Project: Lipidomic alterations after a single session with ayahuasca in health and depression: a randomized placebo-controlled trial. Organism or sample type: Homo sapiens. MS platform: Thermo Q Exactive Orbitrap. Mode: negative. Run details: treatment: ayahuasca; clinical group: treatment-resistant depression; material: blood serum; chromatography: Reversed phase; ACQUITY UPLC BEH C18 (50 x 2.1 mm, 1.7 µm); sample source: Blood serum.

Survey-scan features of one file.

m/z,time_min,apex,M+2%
144.111,12.19,2.0e5,-
168.030,12.19,1.9e5,-
461.313,12.19,1.9e5,-
285.271,12.20,4.8e5,-
200.174,12.20,4.0e5,-
311.259,12.20,3.7e5,-
401.181,12.20,3.4e5,-
270.216,12.20,2.5e5,-
424.388,12.20,2.0e5,-
395.183,12.20,2.0e5,-
422.302,12.21,4.0e5,-
269.176,12.21,3.6e5,-
503.286,12.21,3.5e5,-
197.082,12.21,3.2e5,-
459.224,12.21,2.2e5,-
487.291,12.21,2.2e5,-
452.214,12.21,2.1e5,-
464.016,12.21,1.8e5,-
473.281,12.22,4.8e5,-
215.165,12.22,4.0e5,-
329.233,12.22,3.9e5,-
447.224,12.22,3.8e5,-
213.113,12.22,3.8e5,-
192.139,12.22,3.5e5,-
365.236,12.22,2.4e5,-
166.087,12.22,2.1e5,-
245.176,12.22,2.1e5,-
227.129,12.23,5.1e5,-
375.239,12.23,4.0e5,-
313.130,12.23,3.5e5,-
467.374,12.23,3.0e5,-
471.259,12.23,3.0e5,-
478.229,12.23,2.8e5,-
409.199,12.23,2.6e5,-
429.249,12.24,4.0e5,-
198.114,12.24,3.5e5,-
139.076,12.24,3.3e5,-
137.061,12.24,2.9e5,-
341.306,12.24,2.5e5,-
281.174,12.24,2.4e5,-
394.271,12.24,2.3e5,-
311.186,12.24,2.0e5,-
201.031,12.24,1.8e5,-
287.187,12.26,4.6e5,-
461.276,12.26,4.4e5,-
343.212,12.26,3.7e5,-
423.421,12.26,3.2e5,-
397.200,12.26,2.7e5,-
537.489,12.26,2.6e5,-
325.106,12.26,2.3e5,-
371.208,12.27,5.3e5,-
389.218,12.27,4.4e5,-
309.205,12.27,4.0e5,-
383.280,12.27,4.0e5,-
377.218,12.27,3.2e5,-
151.076,12.27,2.1e5,-
101.061,12.27,2.0e5,-
461.239,12.28,5.2e5,-
275.150,12.28,5.2e5,-
437.195,12.28,2.9e5,-
469.158,12.28,2.6e5,-
418.215,12.28,2.6e5,-
256.200,12.29,3.8e5,-
214.109,12.29,2.7e5,-
299.113,12.29,2.4e5,-
397.223,12.29,2.3e5,-
373.223,12.30,4.3e5,-
391.198,12.30,3.6e5,-
195.103,12.30,2.6e5,-
320.110,12.30,2.5e5,-
108.996,12.32,3.6e5,-
253.144,12.32,3.2e5,-
295.096,12.32,3.1e5,-
187.010,12.32,2.9e5,-
135.045,12.32,2.5e5,-
371.280,12.32,2.4e5,-
443.046,12.32,2.2e5,-
341.160,12.33,3.8e5,-
203.093,12.33,3.2e5,-
261.134,12.33,2.9e5,-
343.140,12.33,2.8e5,-
377.967,12.33,2.6e5,-
269.103,12.33,2.6e5,-
150.002,12.33,2.6e5,-
415.197,12.34,4.1e5,-
425.327,12.34,3.3e5,-
357.228,12.34,3.1e5,-
319.140,12.34,2.9e5,-
492.245,12.34,2.6e5,-
395.148,12.34,2.6e5,-
459.224,12.34,2.6e5,-
547.312,12.34,2.6e5,-
475.175,12.34,2.5e5,-
469.221,12.34,2.0e5,-
431.265,12.34,1.9e5,-
401.254,12.35,3.6e5,-
313.275,12.35,2.9e5,-
389.290,12.35,2.6e5,-
261.171,12.35,2.4e5,-
187.061,12.35,2.3e5,-
591.572,12.35,2.2e5,-
343.249,12.35,1.8e5,-
285.171,12.36,3.9e5,-
443.229,12.36,3.3e5,-
477.270,12.36,2.7e5,-
173.004,12.36,2.6e5,-
365.236,12.36,2.1e5,-
503.250,12.36,2.0e5,-
325.201,12.38,3.5e5,-
159.103,12.38,3.4e5,-
427.234,12.38,2.4e5,-
297.171,12.38,2.1e5,-
197.118,12.38,2.1e5,-
287.045,12.38,2.1e5,-
186.031,12.38,2.0e5,-
294.179,12.39,4.6e5,-
173.118,12.39,4.1e5,-
397.332,12.39,3.8e5,-
447.271,12.39,3.1e5,-
281.175,12.39,2.5e5,-
427.307,12.39,2.3e5,-
475.291,12.39,2.3e5,-
297.207,12.39,2.2e5,-
425.364,12.39,2.2e5,-
766.539,12.40,3.2e5,-
208.016,12.40,3.0e5,-
211.098,12.40,3.0e5,-
517.265,12.40,2.6e5,-
126.905,12.40,2.5e5,-
125.061,12.40,2.1e5,-
131.071,12.40,1.9e5,-
111.045,12.40,1.9e5,-
169.087,12.41,5.4e5,-
266.151,12.41,4.1e5,-
311.127,12.41,3.3e5,-
396.147,12.41,3.2e5,-
395.184,12.41,3.1e5,-
355.176,12.41,2.8e5,-
209.067,12.41,2.3e5,-
395.353,12.41,2.1e5,-
489.232,12.41,2.0e5,-
153.092,12.42,3.2e5,-
353.199,12.42,2.1e5,-
425.195,12.42,2.1e5,-
355.213,12.42,1.9e5,-
203.129,12.42,1.9e5,-
303.145,12.44,4.7e5,-
227.054,12.44,2.9e5,-
320.110,12.44,2.5e5,-
351.158,12.44,2.3e5,-
302.999,12.44,2.2e5,-
172.142,12.45,3.7e5,-
311.150,12.45,2.9e5,-
323.090,12.45,2.7e5,-
217.014,12.45,2.6e5,-
257.052,12.45,2.5e5,-
431.265,12.45,2.3e5,-
141.023,12.45,2.0e5,-
225.150,12.46,2.1e5,-
243.197,12.47,2.5e5,-
353.306,12.47,2.5e5,-
501.270,12.47,2.5e5,-
269.103,12.48,2.6e5,-
169.051,12.48,2.2e5,-
369.192,12.48,2.1e5,-
212.129,12.49,3.9e5,-
141.011,12.49,2.5e5,-
351.252,12.49,2.2e5,-
424.388,12.49,1.8e5,-
197.082,12.51,2.4e5,-
305.176,12.53,4.7e5,-
257.240,12.53,3.5e5,-
133.992,12.53,3.5e5,-
156.981,12.53,2.7e5,-
231.124,12.53,2.6e5,-
359.244,12.53,2.6e5,-
371.280,12.53,2.5e5,-
291.145,12.53,2.5e5,-
203.093,12.53,2.3e5,-
567.294,12.53,2.1e5,-
515.284,12.53,2.0e5,-
408.151,12.53,1.7e5,-
227.093,12.54,4.7e5,-
287.150,12.54,4.2e5,-
438.198,12.54,3.1e5,-
271.155,12.54,3.1e5,-
380.157,12.54,3.0e5,-
397.162,12.54,2.8e5,-
197.963,12.54,2.8e5,-
167.932,12.54,2.8e5,-
509.252,12.54,2.7e5,-
166.087,12.54,2.6e5,-
182.950,12.54,2.3e5,-
394.271,12.54,2.1e5,-
495.225,12.54,2.0e5,-
443.046,12.54,2.0e5,-
328.168,12.54,2.0e5,-
153.023,12.54,1.9e5,-
409.200,12.54,1.8e5,-
327.191,12.56,4.5e5,-
